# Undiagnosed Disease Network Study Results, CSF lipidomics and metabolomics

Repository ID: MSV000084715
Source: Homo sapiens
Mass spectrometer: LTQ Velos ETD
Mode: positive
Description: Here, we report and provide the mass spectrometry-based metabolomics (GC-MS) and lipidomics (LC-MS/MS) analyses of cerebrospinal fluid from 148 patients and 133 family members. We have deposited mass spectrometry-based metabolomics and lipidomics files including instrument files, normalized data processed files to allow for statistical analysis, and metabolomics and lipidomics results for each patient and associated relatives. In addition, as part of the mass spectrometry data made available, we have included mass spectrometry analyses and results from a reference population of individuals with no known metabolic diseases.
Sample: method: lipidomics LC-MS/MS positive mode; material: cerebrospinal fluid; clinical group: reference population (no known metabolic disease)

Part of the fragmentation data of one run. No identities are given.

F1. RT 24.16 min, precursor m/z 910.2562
149.0450: 799
221.0844: 987
222.0856: 441
223.0807: 444
225.0437: 332
281.0517: 527
282.0516: 305
283.0484: 504
341.0175: 684
342.0181: 504
343.0160: 1000
344.0157: 286
355.0710: 644
356.0703: 541
357.0677: 909
358.0678: 296
359.0339: 347
361.0276: 357

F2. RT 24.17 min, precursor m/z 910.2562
280.9903: 93
341.0450: 87
342.0156: 145
343.0123: 208
344.0577: 112
355.1521: 325
356.0529: 292
357.0154: 487
357.9896: 165
359.1634: 122
429.0721: 451
430.0588: 481
431.0466: 1000
432.0435: 495
433.0684: 365
850.6718: 115
851.8431: 91
893.0554: 193

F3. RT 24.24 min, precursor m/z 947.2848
93.0308: 75
112.0557: 70
135.9138: 68
164.2042: 75
164.9062: 65
184.0733: 1000
186.8143: 80
279.9782: 168
298.7045: 86
352.2426: 76
355.1422: 81
407.4040: 82
416.9047: 74
534.8355: 82
640.1328: 76
889.6221: 410
929.5950: 95

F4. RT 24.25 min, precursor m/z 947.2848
709.4496: 112
808.5256: 197
831.5587: 112
861.6811: 284
862.5948: 142
884.4749: 111
886.8579: 139
887.7026: 280
888.6867: 573
889.7035: 621
897.7521: 317
908.8619: 138
909.6906: 238
911.5935: 1000
912.6611: 132
928.6940: 586
929.7938: 900
930.6812: 329

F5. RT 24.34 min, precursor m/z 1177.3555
92.0514: 37
163.0629: 55
207.0689: 51
223.0642: 100
237.0793: 1000
238.0797: 322
239.0760: 178
339.9586: 40
381.0116: 50
582.6609: 41
596.8029: 47
602.0570: 39
639.7706: 43
683.9636: 38
746.6486: 48
1167.9141: 49

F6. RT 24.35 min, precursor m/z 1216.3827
347.2740: 33
502.1628: 219
926.9918: 65
932.1059: 119
974.5840: 35
1099.0760: 106
1100.1995: 269
1101.5132: 51
1117.1305: 43
1132.5170: 140
1141.1155: 154
1143.0448: 123
1160.3929: 179
1178.0414: 46
1199.2036: 1000
1200.9958: 187

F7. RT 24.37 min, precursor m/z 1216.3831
768.6274: 238
829.5300: 177
873.4954: 268
882.0411: 162
889.8616: 519
904.8442: 156
931.7256: 778
1071.8923: 1000
1098.0250: 185
1099.2910: 210
1100.2758: 289
1142.0498: 209
1156.2343: 220
1177.0480: 385
1177.9821: 94
1180.9723: 154
1188.2172: 261
1197.6342: 132

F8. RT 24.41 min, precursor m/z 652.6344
266.3233: 20
284.3258: 43
384.4196: 15
425.3347: 30
490.0561: 18
491.3247: 20
548.3891: 15
565.5801: 19
567.9902: 18
592.5123: 35
594.4402: 128
596.4681: 19
617.3133: 15
624.4803: 21
633.7781: 44
634.7968: 249
635.5043: 142
652.6364: 1000

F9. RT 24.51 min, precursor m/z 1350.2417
709.6035: 310
720.3502: 489
759.4500: 333
948.6280: 410
1085.5729: 383
1170.6888: 430
1205.0776: 324
1265.7871: 991
1266.6952: 406
1287.8647: 406
1291.2666: 1000
1292.6655: 372
1302.9407: 699
1303.8914: 486
1310.3868: 290
1315.6232: 474
1332.9050: 879
1334.1707: 657

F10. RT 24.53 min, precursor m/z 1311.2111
1027.1227: 17
1027.9899: 25
1099.8906: 23
1101.1398: 24
1102.0442: 103
1115.8141: 91
1188.0422: 38
1189.0035: 103
1190.0360: 593
1203.8225: 75
1252.5770: 17
1253.7850: 28
1276.5885: 20
1277.9923: 1000
1278.8798: 14
1292.2734: 18
1293.4125: 105
1294.1362: 283

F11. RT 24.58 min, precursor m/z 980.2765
147.0661: 301
149.0452: 608
207.0329: 244
221.0849: 865
225.0435: 415
239.0955: 182
266.9998: 199
281.0517: 1000
282.0521: 168
285.0101: 240
299.0624: 472
341.0186: 910
342.0189: 200
355.0709: 713
356.0715: 165
359.0292: 454
415.0377: 365
429.0895: 170

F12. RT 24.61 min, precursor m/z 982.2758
147.0659: 394
149.0450: 763
207.0325: 241
221.0845: 976
225.0432: 541
281.0514: 1000
282.0521: 323
283.0487: 252
285.0096: 277
299.0620: 438
341.0181: 809
342.0181: 333
343.0161: 375
355.0706: 586
356.0709: 256
357.0682: 245
359.0290: 435
415.0367: 241

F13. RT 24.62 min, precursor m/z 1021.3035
266.9404: 360
425.2565: 697
489.5842: 176
564.8387: 386
614.5400: 178
663.7432: 425
672.5463: 571
761.6942: 289
828.2086: 443
839.9229: 1000
924.0366: 374
936.6035: 319
963.1411: 907
963.8468: 988
964.5521: 274
984.7845: 227
987.7643: 789
1004.0924: 371

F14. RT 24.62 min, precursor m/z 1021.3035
587.5629: 285
655.7585: 206
663.6823: 502
685.6277: 216
711.6984: 411
740.3833: 211
764.6808: 442
835.6672: 369
836.8546: 341
878.6044: 589
924.4420: 306
936.4880: 509
961.3820: 953
963.5587: 873
977.7717: 273
985.7094: 341
1002.7614: 578
1003.8789: 1000

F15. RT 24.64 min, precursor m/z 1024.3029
112.9136: 434
143.1211: 359
154.0192: 389
157.9960: 422
184.0728: 1000
186.0986: 462
269.7805: 440
274.7216: 473
333.9849: 436
380.0739: 376
499.8239: 469
559.4297: 392
617.6050: 433
1003.3626: 446

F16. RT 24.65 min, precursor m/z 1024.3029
428.7451: 167
593.5405: 217
691.6036: 226
757.5348: 200
815.6375: 152
827.5977: 158
836.7810: 146
841.6817: 168
871.6880: 181
907.8251: 133
963.6752: 254
964.5735: 543
965.7617: 863
966.6989: 170
987.7665: 364
988.8197: 505
1005.9586: 1000
1007.7238: 294

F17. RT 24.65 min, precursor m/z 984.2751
147.0659: 467
149.0450: 853
221.0847: 1000
222.0850: 426
223.0810: 367
225.0433: 440
281.0514: 950
282.0519: 502
283.0488: 592
299.0619: 449
301.0600: 360
341.0181: 589
342.0176: 464
343.0159: 661
355.0705: 569
357.0677: 585
361.0271: 388
417.0353: 358

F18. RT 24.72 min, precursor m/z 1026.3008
115.9475: 81
143.1235: 77
153.9800: 91
159.1181: 93
161.1873: 84
168.1188: 91
175.0269: 109
184.0736: 1000
217.0715: 86
237.0802: 219
300.8791: 106
348.7833: 96
398.4000: 106
693.6646: 121
710.1872: 111
727.0120: 99
918.7595: 95

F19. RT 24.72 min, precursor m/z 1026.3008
803.7616: 218
849.9235: 259
850.9338: 349
906.8783: 224
909.6777: 632
910.7905: 241
941.6430: 298
966.8064: 529
967.8148: 633
968.8157: 540
977.3817: 385
979.9517: 263
983.7513: 249
989.7890: 648
996.4626: 298
1007.6761: 566
1008.7654: 1000
1009.8128: 377

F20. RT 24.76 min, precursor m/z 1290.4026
799.7869: 223
863.6533: 171
894.9721: 114
1007.7024: 1000
1151.5145: 170
1153.7651: 515
1205.8020: 513
1206.7395: 521
1218.2756: 295
1223.5404: 374
1231.7830: 793
1233.6796: 171
1248.1532: 390
1250.7706: 445
1251.7980: 232
1254.8230: 311
1256.8892: 202
1273.3982: 168

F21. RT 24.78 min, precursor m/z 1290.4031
797.7571: 269
852.8810: 761
862.7668: 570
938.2680: 212
1153.1884: 280
1154.1761: 513
1155.1073: 200
1174.2382: 141
1199.9672: 521
1230.7659: 350
1233.5104: 672
1237.9564: 818
1241.0752: 429
1244.5583: 536
1249.3214: 366
1272.1047: 1000
1272.8918: 625
1275.8435: 921

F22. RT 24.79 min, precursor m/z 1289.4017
637.3959: 198
662.4956: 198
991.7128: 295
1108.0782: 342
1128.7975: 711
1153.4193: 243
1170.9690: 362
1188.4519: 436
1207.6200: 488
1228.9796: 432
1232.6259: 450
1235.4023: 781
1237.8947: 238
1241.2202: 213
1244.7996: 371
1258.8612: 324
1270.9105: 666
1271.9395: 1000

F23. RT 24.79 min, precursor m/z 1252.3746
91.8594: 71
178.9873: 66
188.8550: 64
207.0710: 88
237.0793: 1000
238.0808: 290
239.0773: 238
292.8207: 73
400.2491: 69
409.2739: 71
456.3366: 72
517.3663: 72
575.8796: 71
654.4999: 66
850.0195: 67
1035.7146: 68
1180.7717: 73
1194.9215: 64

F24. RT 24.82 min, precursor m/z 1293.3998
355.0879: 482
415.1262: 560
480.3218: 291
633.7540: 247
761.6995: 335
817.6474: 355
930.0167: 502
1041.9037: 288
1161.7094: 343
1175.2975: 465
1205.4518: 478
1211.8787: 671
1234.0259: 347
1235.8013: 1000
1238.8505: 287
1242.2653: 211
1247.8258: 345
1275.0762: 889

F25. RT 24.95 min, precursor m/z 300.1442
99.0955: 154
163.9364: 348
175.0433: 70
181.9328: 89
194.2138: 61
214.1613: 269
226.1092: 155
237.0295: 117
240.0857: 517
241.1846: 154
256.2345: 77
257.0003: 68
258.1780: 95
263.9737: 97
272.0957: 120
275.9912: 49
282.1392: 882
283.2514: 1000

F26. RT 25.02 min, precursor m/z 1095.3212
311.0401: 107
643.4095: 114
655.6011: 86
740.6783: 125
757.6682: 128
813.6844: 129
914.0099: 85
995.8879: 92
1007.8409: 91
1009.5516: 142
1022.8424: 168
1038.6473: 101
1063.0382: 190
1075.7137: 364
1076.7686: 496
1077.8290: 802
1078.7740: 1000
1079.8613: 192

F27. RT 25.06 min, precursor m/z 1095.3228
277.2533: 207
488.4943: 258
688.6232: 148
721.7472: 139
741.7473: 143
761.8493: 122
785.7789: 141
954.4316: 156
1010.3912: 498
1028.1689: 368
1037.2245: 183
1044.8695: 138
1069.9498: 137
1075.0430: 1000
1075.8989: 531
1077.2137: 359
1077.8523: 241
1079.1224: 133

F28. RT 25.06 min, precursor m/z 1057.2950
267.0168: 219
281.0388: 594
282.0418: 332
283.1743: 171
342.0670: 153
354.9895: 989
356.1007: 1000
357.0416: 719
358.0684: 269
429.1143: 567
430.1605: 465
431.1922: 425
432.1538: 143
503.1031: 318
504.1077: 435
505.0927: 431
506.1191: 174
1040.3596: 283

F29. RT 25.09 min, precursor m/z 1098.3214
441.3727: 135
709.5640: 79
825.2981: 56
841.7602: 127
897.1640: 101
915.7875: 103
922.9659: 65
980.0081: 62
1039.2709: 169
1039.9019: 1000
1057.4684: 61
1062.7299: 207
1074.7968: 253
1075.9436: 300
1076.7427: 99
1080.0100: 72
1080.8115: 136
1085.5916: 57

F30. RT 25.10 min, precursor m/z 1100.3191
673.3425: 76
674.3544: 184
731.3547: 279
732.3871: 540
734.1688: 60
872.7449: 55
917.7473: 75
1018.8149: 108
1040.7708: 835
1041.7889: 1000
1057.0601: 85
1062.5875: 89
1069.6726: 116
1074.8401: 438
1076.8817: 260
1077.7833: 82
1081.7678: 182
1082.8693: 273

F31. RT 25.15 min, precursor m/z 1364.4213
766.2993: 331
1250.0800: 517
1262.8793: 714
1301.6530: 978
1305.7367: 297
1347.8098: 1000

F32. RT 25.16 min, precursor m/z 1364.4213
590.4304: 340
639.6825: 486
681.1036: 636
1050.8794: 216
1304.1993: 341
1322.4509: 206
1346.0162: 786
1347.0063: 1000

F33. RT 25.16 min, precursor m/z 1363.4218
328.2997: 113
492.6602: 250
786.9403: 143
797.6021: 217
1015.5426: 347
1040.7838: 179
1135.6986: 89
1191.1057: 206
1245.5123: 201
1247.8997: 330
1303.7051: 357
1305.2424: 420
1307.8372: 276
1325.1346: 176
1345.1998: 902
1346.0680: 1000
1346.7163: 237

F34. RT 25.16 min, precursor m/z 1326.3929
128.0391: 39
174.1591: 41
200.8298: 39
202.1210: 40
224.0654: 43
231.1227: 39
237.0796: 1000
238.0804: 345
239.0769: 216
240.0757: 50
321.2963: 42
748.3123: 41
893.9265: 48
1059.6919: 37
1175.8207: 42

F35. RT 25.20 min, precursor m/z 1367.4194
371.1470: 162
429.9061: 120
446.1186: 192
519.9774: 191
573.5496: 186
578.2109: 418
1040.8218: 124
1139.7891: 125
1257.9806: 291
1282.8064: 225
1302.6521: 350
1306.6606: 175
1308.7471: 292
1310.4235: 174
1330.6591: 119
1331.5560: 188
1349.0326: 1000
1357.8081: 275

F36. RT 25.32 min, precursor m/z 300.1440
106.0551: 62
168.1086: 228
188.9600: 122
200.2347: 139
239.0491: 220
240.1409: 213
241.1173: 57
242.2274: 246
245.2047: 294
258.2583: 145
264.2307: 107
282.2515: 109
283.2610: 1000

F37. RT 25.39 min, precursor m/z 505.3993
221.2152: 81
253.0015: 260
254.0607: 80
281.0135: 439
281.9809: 118
283.0406: 475
301.0395: 82
416.3603: 87
417.1140: 241
418.1132: 97
420.8180: 132
445.1576: 177
447.1873: 150
449.3371: 90
487.4280: 331
488.3911: 420
496.8350: 158
505.3918: 1000

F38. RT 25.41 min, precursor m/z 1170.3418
228.2606: 525
231.9940: 439
420.4410: 575
424.7740: 478
508.1372: 548
575.6447: 754
643.6342: 662
823.5080: 549
830.5070: 482
899.9943: 527
928.6177: 525
1017.8488: 556
1153.8286: 1000

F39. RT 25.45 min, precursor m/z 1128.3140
147.0657: 205
149.0450: 472
207.0330: 335
221.0847: 979
225.0435: 520
239.0947: 216
266.9997: 269
281.0512: 805
285.0106: 155
299.0617: 379
324.9880: 101
341.0185: 904
344.9791: 94
355.0703: 1000
359.0293: 430
400.9849: 161
415.0406: 177
429.0885: 183

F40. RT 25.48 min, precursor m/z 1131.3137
267.0956: 189
280.9941: 387
282.0868: 201
340.9970: 303
341.9456: 226
343.0946: 188
354.9942: 1000
356.0875: 812
357.0849: 649
358.0193: 187
429.0584: 936
430.1047: 817
431.0361: 904
432.0962: 334
503.0624: 239
504.1342: 324
505.0887: 229
1114.2926: 429

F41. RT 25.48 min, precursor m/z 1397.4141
132.9362: 19
149.0451: 39
163.0606: 54
207.0684: 71
221.0844: 53
223.0639: 106
225.0445: 39
228.8316: 19
237.0794: 1000
238.0799: 152
239.0761: 97
281.0518: 22
311.0999: 33
444.0951: 21
770.0953: 26
822.1883: 21
1150.2642: 22
1370.9059: 20

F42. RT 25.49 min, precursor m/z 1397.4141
106.9007: 19
149.0443: 36
163.0605: 46
207.0336: 32
207.0692: 74
221.0833: 39
223.0638: 121
225.0429: 31
237.0795: 1000
238.0796: 150
281.0509: 37
299.0638: 25
311.0989: 43
340.8947: 19
352.2213: 19
355.0704: 28
1079.0265: 22
1202.3959: 19

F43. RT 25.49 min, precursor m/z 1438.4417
357.2697: 292
1075.8518: 422
1189.6333: 336
1295.6047: 219
1337.1028: 303
1351.1864: 359
1378.1101: 852
1380.2560: 1000
1382.1495: 269
1385.1970: 211
1392.9464: 597
1403.0782: 508
1420.9630: 329

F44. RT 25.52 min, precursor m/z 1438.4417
991.4259: 255
1153.9635: 234
1180.7645: 500
1344.8593: 203
1352.7587: 692
1362.8624: 222
1367.4420: 472
1370.7416: 232
1372.0614: 251
1373.0347: 374
1377.0243: 733
1378.1943: 480
1384.6907: 378
1387.7765: 594
1401.0245: 389
1419.9817: 423
1421.0991: 1000
1429.3855: 446

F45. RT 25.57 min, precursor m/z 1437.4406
811.5480: 272
836.6509: 304
846.0044: 278
950.6317: 310
1015.9700: 352
1043.3165: 330
1305.5892: 354
1314.8062: 451
1351.8933: 351
1357.9124: 354
1373.1005: 440
1374.3838: 275
1378.8159: 1000
1382.2893: 558
1386.2343: 307
1391.4325: 336
1419.2045: 285
1419.9160: 547

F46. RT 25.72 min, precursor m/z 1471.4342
149.0451: 37
163.0605: 48
207.0325: 37
207.0690: 100
208.0690: 13
221.0845: 35
223.0638: 111
224.0633: 14
225.0442: 47
237.0795: 1000
238.0801: 193
239.0762: 78
281.0514: 45
285.0090: 13
299.0613: 24
311.0983: 53
341.0184: 19
355.0700: 14

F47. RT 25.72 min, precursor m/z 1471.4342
978.3616: 14
979.3417: 14
1053.3451: 11
1126.3572: 16
1127.3407: 30
1199.6078: 23
1200.5106: 62
1201.3140: 82
1409.1848: 13
1421.5863: 206
1422.6066: 568
1423.3486: 1000

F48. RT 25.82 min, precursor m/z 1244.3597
757.7017: 204
924.0312: 396
1049.9561: 180
1098.4011: 123
1111.5237: 97
1159.7542: 483
1171.5374: 125
1181.6880: 195
1183.8898: 663
1185.1938: 1000
1186.5533: 392
1188.9669: 320
1202.6079: 319
1207.1940: 132
1208.7493: 306
1212.7740: 164
1226.0310: 327
1226.9714: 545

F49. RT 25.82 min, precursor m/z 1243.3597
601.7851: 56
867.3195: 60
942.9138: 51
944.6342: 144
1111.8853: 105
1130.5706: 64
1182.7230: 80
1185.2253: 236
1191.2942: 113
1192.4064: 102
1195.8613: 66
1202.8448: 127
1204.3383: 113
1207.0635: 110
1212.7747: 92
1225.1484: 1000
1226.0100: 794
1227.0555: 84

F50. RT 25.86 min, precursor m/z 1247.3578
623.3394: 293
899.8575: 183
1111.6094: 427
1112.5189: 172
1168.1078: 337
1175.3384: 354
1187.0018: 948
1189.1194: 256
1194.0470: 591
1204.9819: 302
1206.9491: 712
1207.7709: 249
1208.9821: 355
1209.8441: 619
1210.9999: 355
1217.7035: 448
1229.0596: 920
1230.2118: 1000

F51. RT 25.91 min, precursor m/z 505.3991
253.0449: 390
268.7948: 141
280.9896: 132
282.0018: 142
283.1241: 119
301.0014: 93
387.3159: 93
417.2125: 118
445.0565: 137
446.3020: 118
447.1762: 182
448.0857: 155
449.2513: 176
470.3874: 103
487.3924: 318
488.2748: 300
496.8408: 433
505.4064: 1000

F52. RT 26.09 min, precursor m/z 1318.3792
961.0876: 211
1091.2996: 438
1210.9783: 924
1259.8008: 745
1264.7498: 251
1282.8949: 530
1283.6257: 270
1300.9651: 949
1301.8293: 1000
1303.0034: 846

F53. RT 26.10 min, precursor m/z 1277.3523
147.0659: 316
149.0448: 453
207.0321: 239
221.0844: 872
225.0430: 535
239.0966: 176
266.9985: 231
281.0514: 1000
282.0511: 254
285.0100: 339
299.0615: 426
326.9654: 155
341.0182: 708
342.0158: 218
355.0702: 549
356.0678: 156
359.0274: 303
415.0351: 191

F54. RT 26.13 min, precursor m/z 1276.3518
267.0508: 80
281.0602: 342
295.1291: 33
299.0412: 48
324.9948: 125
326.9828: 63
341.0004: 295
355.0641: 882
359.1179: 44
369.1925: 58
415.0997: 79
429.0781: 1000
503.1114: 609
577.0637: 88
1241.1899: 29
1243.4344: 29
1257.8759: 32
1259.2573: 135

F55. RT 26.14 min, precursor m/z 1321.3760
749.4436: 191
1008.9700: 593
1014.8792: 594
1064.8087: 358
1093.2626: 258
1179.6285: 543
1214.5010: 369
1238.7883: 399
1247.1261: 502
1260.9005: 597
1262.3669: 1000
1266.9542: 521
1275.2245: 638
1278.4763: 152
1291.5066: 387
1303.0137: 343
1304.3295: 202
1309.5039: 190

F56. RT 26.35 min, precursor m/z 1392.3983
1075.1140: 276
1084.5267: 401
1096.4436: 317
1158.6405: 451
1191.9568: 250
1238.0842: 267
1273.9537: 271
1275.9597: 298
1297.0060: 468
1327.5182: 313
1328.7767: 333
1334.1536: 486
1345.6306: 423
1356.9122: 579
1370.9622: 353
1373.3113: 595
1373.9240: 648
1374.9717: 1000

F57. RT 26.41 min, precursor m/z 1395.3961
394.9568: 224
740.6265: 233
797.4564: 127
1014.0629: 71
1022.0638: 108
1061.7300: 41
1143.8885: 179
1307.2537: 75
1309.9890: 252
1332.3464: 358
1339.0588: 99
1353.1549: 165
1353.8831: 138
1359.5674: 1000
1365.8076: 317
1376.8615: 147
1377.5095: 73
1378.1365: 362

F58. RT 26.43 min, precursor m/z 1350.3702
281.0141: 188
324.9400: 129
326.9846: 69
340.9997: 348
344.9928: 18
355.0358: 808
359.0251: 35
369.1418: 52
415.1072: 59
429.0231: 1000
503.0157: 420
577.0657: 49
651.1155: 26
1122.0236: 17
1316.9203: 40
1331.8434: 27
1332.8301: 48
1333.4883: 53

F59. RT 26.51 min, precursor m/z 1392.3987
786.7094: 161
1043.1223: 88
1188.0297: 122
1223.1616: 160
1231.2875: 110
1309.0358: 131
1325.4717: 85
1326.2823: 121
1332.0509: 95
1333.1090: 227
1334.0933: 101
1340.3042: 100
1352.8619: 120
1357.1296: 108
1372.9498: 105
1374.9739: 456
1375.9301: 1000
1378.2119: 224

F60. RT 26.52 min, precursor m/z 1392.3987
1059.3669: 212
1079.8591: 187
1105.2277: 167
1180.0640: 124
1242.7253: 167
1258.7234: 163
1259.7305: 141
1297.1996: 329
1306.3250: 165
1307.7882: 147
1327.1259: 796
1332.4806: 479
1345.8136: 173
1356.8458: 188
1358.0128: 120
1371.1649: 156
1373.8800: 906
1375.0786: 1000

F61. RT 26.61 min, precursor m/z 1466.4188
783.9248: 550
1148.6189: 256
1183.3861: 304
1244.8188: 291
1247.6320: 266
1334.5222: 361
1350.9552: 376
1368.5369: 643
1405.9410: 745
1407.3512: 632
1408.1824: 427
1408.8937: 292
1410.6711: 620
1421.9154: 253
1431.5435: 893
1449.2203: 969
1450.2471: 1000
1451.2239: 437

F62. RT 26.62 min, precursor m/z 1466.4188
618.3545: 233
1292.9293: 301
1347.8639: 143
1377.0380: 418
1390.1257: 241
1399.0443: 298
1402.8634: 219
1403.9500: 172
1405.2200: 265
1406.0244: 173
1407.2120: 974
1409.2985: 139
1409.9742: 1000
1420.9181: 393
1447.1442: 342
1448.0140: 711
1448.8916: 335
1450.3492: 137

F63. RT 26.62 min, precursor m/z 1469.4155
1039.1091: 469
1068.2898: 177
1244.1741: 136
1268.0725: 144
1330.8247: 146
1344.6498: 298
1353.1403: 134
1360.8993: 291
1393.5573: 419
1396.3091: 149
1409.4197: 482
1410.1976: 156
1411.0250: 317
1433.8473: 166
1437.4498: 244
1449.9507: 530
1451.1288: 788
1451.9705: 1000

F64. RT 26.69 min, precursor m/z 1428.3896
324.9601: 164
325.9946: 186
326.9556: 234
341.0681: 445
341.9800: 278
343.0491: 278
355.0089: 1000
356.0209: 569
357.0977: 465
416.9979: 159
429.0601: 900
430.1151: 505
431.0380: 972
432.1533: 234
502.9863: 484
504.1302: 407
505.1356: 417
506.1569: 159

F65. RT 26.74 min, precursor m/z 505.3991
221.2647: 68
253.0357: 554
267.0816: 115
281.0547: 174
281.9963: 83
283.0929: 194
378.2945: 66
387.3217: 85
417.1312: 62
445.2897: 93
447.0462: 307
463.3483: 62
469.2064: 76
470.1888: 84
487.3333: 452
488.3414: 381
497.0234: 492
505.4023: 1000

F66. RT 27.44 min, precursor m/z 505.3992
253.0274: 873
266.9840: 327
268.9620: 246
281.1095: 387
282.1288: 199
283.1474: 214
417.1725: 248
418.0882: 228
420.1847: 181
445.1928: 577
447.2455: 448
448.2087: 193
477.4259: 194
487.3274: 912
488.2758: 1000
496.2328: 352
496.8984: 624
497.5351: 624

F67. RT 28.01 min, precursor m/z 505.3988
253.0445: 160
311.3125: 132
373.1334: 71
387.1454: 82
407.4647: 67
418.0676: 86
445.4856: 263
446.6886: 97
447.8437: 182
449.3140: 172
461.3781: 81
463.1626: 88
474.0237: 65
486.5100: 83
487.4394: 605
488.2996: 511
497.1576: 277
505.3922: 1000

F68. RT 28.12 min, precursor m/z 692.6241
253.9561: 33
301.3347: 40
369.3471: 364
370.3465: 644
371.3071: 520
413.2567: 42
414.2183: 126
462.4694: 36
505.5042: 60
606.6445: 49
632.6381: 82
633.9070: 36
634.5325: 82
648.4944: 37
657.5397: 165
674.5130: 501
675.5274: 1000
676.7599: 45

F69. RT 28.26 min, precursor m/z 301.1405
219.1473: 86
240.2955: 1000
243.2848: 76
244.1902: 46
245.2402: 238
282.1446: 43
283.1777: 166
284.2368: 42

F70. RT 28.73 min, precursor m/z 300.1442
100.0525: 119
129.1183: 229
161.1921: 111
168.1380: 666
177.8471: 97
178.9853: 107
190.0922: 186
200.1927: 167
211.2379: 364
222.2098: 209
240.1161: 611
244.1971: 251
245.2023: 380
264.0926: 276
268.2150: 836
270.1894: 573
282.3303: 1000
283.3434: 841

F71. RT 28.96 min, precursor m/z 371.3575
135.0885: 338
148.1217: 345
149.1295: 367
161.1033: 390
162.0998: 400
176.1370: 348
204.1983: 401
216.1637: 544
230.1404: 433
234.2040: 383
243.2091: 470
244.2026: 1000
245.2198: 415
258.2136: 682
259.2213: 633
260.2395: 684
274.2455: 485
288.2560: 557

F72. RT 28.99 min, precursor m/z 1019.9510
243.1709: 26
363.3452: 31
367.3980: 34
369.3123: 1000
369.9812: 24
649.6080: 125
651.5957: 307
663.7115: 48
689.6662: 51
697.6406: 34
703.7198: 33
717.6506: 40
723.7778: 26
731.6801: 150
737.7131: 297
743.7028: 41
757.7942: 32
811.7268: 31

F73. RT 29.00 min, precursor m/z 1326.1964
598.3705: 386
617.5483: 315
676.5779: 391
1042.8091: 300
1059.9746: 393
1139.9688: 553
1239.2321: 412
1262.5575: 414
1266.2527: 465
1267.1465: 701
1273.6403: 307
1279.9281: 375
1280.6339: 407
1282.9052: 627
1290.3582: 759
1296.2638: 768
1307.6937: 990
1309.0012: 1000

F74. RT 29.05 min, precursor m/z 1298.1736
673.5916: 755
1046.5602: 162
1085.8922: 144
1160.2891: 178
1238.0311: 214
1238.7175: 254
1239.8906: 359
1249.0983: 343
1253.0179: 225
1254.2168: 149
1255.3627: 162
1263.1134: 494
1268.0365: 242
1278.8872: 1000
1279.8334: 306
1280.8478: 802
1282.0498: 330
1283.0013: 285
